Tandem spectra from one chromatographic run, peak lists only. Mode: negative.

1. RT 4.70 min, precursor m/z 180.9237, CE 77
mz,intensity
43.142,15
46.116,14
54.162,16
83.025,100

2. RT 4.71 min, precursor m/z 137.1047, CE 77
mz,intensity
90.095,1
93.046,1
137.105,100

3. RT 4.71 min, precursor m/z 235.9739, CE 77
mz,intensity
59.014,100
69.957,13
75.875,12
137.133,15

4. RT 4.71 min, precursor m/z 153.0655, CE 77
mz,intensity
69.324,79
135.893,100

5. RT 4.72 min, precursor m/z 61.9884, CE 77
mz,intensity
45.994,7
61.988,100

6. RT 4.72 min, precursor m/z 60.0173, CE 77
mz,intensity
60.017,100

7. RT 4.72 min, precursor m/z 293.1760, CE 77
mz,intensity
71.014,5
126.086,4
192.116,7
218.095,6
220.147,66
221.155,100
236.106,70
293.180,8

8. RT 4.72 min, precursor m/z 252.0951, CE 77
mz,intensity
52.931,10
72.009,18
86.868,14
153.066,45
170.092,100

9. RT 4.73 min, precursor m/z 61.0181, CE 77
mz,intensity
61.018,100

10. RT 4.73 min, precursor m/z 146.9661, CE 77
mz,intensity
45.994,4
61.988,100

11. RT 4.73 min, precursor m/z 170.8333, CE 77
mz,intensity
51.030,10
85.042,12
103.052,12
154.070,32
170.833,100

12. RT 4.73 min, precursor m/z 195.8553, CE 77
mz,intensity
61.988,100
63.132,9
67.744,11
69.793,12
73.431,13
126.094,13
126.347,11

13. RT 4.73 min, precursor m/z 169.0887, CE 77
mz,intensity
72.009,59
75.908,39
152.063,100
169.088,55

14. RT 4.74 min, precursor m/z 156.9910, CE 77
mz,intensity
40.987,10
59.014,100
112.923,13

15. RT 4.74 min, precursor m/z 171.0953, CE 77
mz,intensity
47.075,29
154.069,100

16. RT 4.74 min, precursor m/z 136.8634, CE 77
mz,intensity
90.096,7
94.981,5
136.863,100

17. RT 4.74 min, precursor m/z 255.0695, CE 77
mz,intensity
61.988,100
65.298,9
76.433,9

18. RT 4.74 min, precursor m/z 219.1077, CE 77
mz,intensity
48.806,8
59.014,11
64.371,9
65.144,9
88.384,9
104.996,8
110.802,10
137.105,100
154.782,8

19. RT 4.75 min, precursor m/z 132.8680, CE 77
mz,intensity
41.076,2
62.659,2
71.472,1
71.477,2
93.083,2
118.212,2
132.868,100

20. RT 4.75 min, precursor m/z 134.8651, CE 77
mz,intensity
50.348,2
60.305,2
99.926,2
134.866,100

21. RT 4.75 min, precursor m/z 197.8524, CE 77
mz,intensity
61.988,100
67.993,7
94.899,9
130.086,8
182.833,8

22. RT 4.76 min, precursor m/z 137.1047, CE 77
mz,intensity
90.095,1
137.105,100

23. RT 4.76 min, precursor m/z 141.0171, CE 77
mz,intensity
59.014,100

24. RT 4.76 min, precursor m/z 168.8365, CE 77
mz,intensity
52.903,21
72.009,40
152.062,67
168.837,100

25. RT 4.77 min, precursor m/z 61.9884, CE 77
mz,intensity
45.994,6
61.988,100

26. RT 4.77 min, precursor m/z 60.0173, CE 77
mz,intensity
60.017,100

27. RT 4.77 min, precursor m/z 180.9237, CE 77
mz,intensity
45.845,12
62.508,13
69.357,14
83.025,100
112.607,15
116.802,15
134.277,14
180.923,19

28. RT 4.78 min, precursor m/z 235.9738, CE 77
mz,intensity
59.014,100
118.177,9
118.796,9
232.327,9

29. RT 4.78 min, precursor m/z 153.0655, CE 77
mz,intensity
45.970,68
51.900,70
87.922,67
153.066,100

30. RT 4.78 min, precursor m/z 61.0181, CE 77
mz,intensity
61.018,100

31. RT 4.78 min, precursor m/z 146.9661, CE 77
mz,intensity
45.993,3
61.988,100

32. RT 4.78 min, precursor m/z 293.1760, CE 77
mz,intensity
71.014,6
98.024,4
120.844,4
192.116,11
220.147,46
221.155,100
236.106,52

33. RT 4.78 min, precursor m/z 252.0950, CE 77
mz,intensity
53.921,7
72.009,17
87.125,9
117.912,9
153.065,53
170.092,100

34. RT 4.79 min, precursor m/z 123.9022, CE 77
mz,intensity
41.014,9
50.070,8
53.695,7
91.790,7
123.902,100

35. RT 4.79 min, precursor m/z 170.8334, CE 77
mz,intensity
73.013,12
154.069,46
170.833,100

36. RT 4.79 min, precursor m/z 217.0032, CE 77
mz,intensity
59.014,100
129.103,6
152.810,6
174.993,27

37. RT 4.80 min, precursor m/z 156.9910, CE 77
mz,intensity
50.944,10
59.014,100
112.923,12

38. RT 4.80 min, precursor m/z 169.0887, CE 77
mz,intensity
43.920,15
72.009,41
152.062,100
169.089,50

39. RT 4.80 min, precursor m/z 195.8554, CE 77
mz,intensity
47.020,9
61.988,100
73.447,8
85.442,7
145.023,7

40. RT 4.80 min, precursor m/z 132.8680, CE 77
mz,intensity
55.058,2
55.243,2
58.789,1
105.713,1
132.868,100

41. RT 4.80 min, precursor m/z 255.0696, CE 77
mz,intensity
61.989,100
74.782,6
84.633,6
162.061,7

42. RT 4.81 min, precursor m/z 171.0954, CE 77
mz,intensity
73.012,32
142.974,19
154.069,100
171.097,72

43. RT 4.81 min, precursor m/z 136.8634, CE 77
mz,intensity
59.015,5
90.096,8
119.081,6
136.863,100

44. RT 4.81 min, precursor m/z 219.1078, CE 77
mz,intensity
52.035,10
53.018,9
55.942,9
56.914,11
58.073,12
59.014,11
61.068,9
65.061,9
84.071,9
85.960,9
93.069,12
94.008,10
94.939,13
100.036,10
104.875,10
133.066,10
135.101,9
137.049,10
137.105,100
141.963,11
149.177,11
157.125,12
179.084,12
202.088,12

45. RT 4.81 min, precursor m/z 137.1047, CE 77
mz,intensity
90.096,1
137.105,100

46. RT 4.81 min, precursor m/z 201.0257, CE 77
mz,intensity
59.014,100
157.036,6
201.027,7

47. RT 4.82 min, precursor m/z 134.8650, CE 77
mz,intensity
43.556,2
46.585,1
49.391,2
49.879,2
53.081,2
55.549,1
61.289,2
126.351,1
134.866,100

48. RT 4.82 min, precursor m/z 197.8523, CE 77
mz,intensity
45.958,9
45.994,12
61.988,100
83.993,8
117.061,10
125.116,10

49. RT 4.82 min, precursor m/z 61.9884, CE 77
mz,intensity
45.994,7
61.988,100

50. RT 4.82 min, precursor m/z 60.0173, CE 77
mz,intensity
60.017,100

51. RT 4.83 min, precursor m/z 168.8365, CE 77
mz,intensity
72.009,34
74.889,16
85.979,16
152.062,100
168.837,50

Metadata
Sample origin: Escherichia coli
Instrument: Thermo Orbitrap Exploris 240
Run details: material: bacterial cell pellet; time: 4 h; strain: clinical isolate; treatment: untreated growth control
Dataset: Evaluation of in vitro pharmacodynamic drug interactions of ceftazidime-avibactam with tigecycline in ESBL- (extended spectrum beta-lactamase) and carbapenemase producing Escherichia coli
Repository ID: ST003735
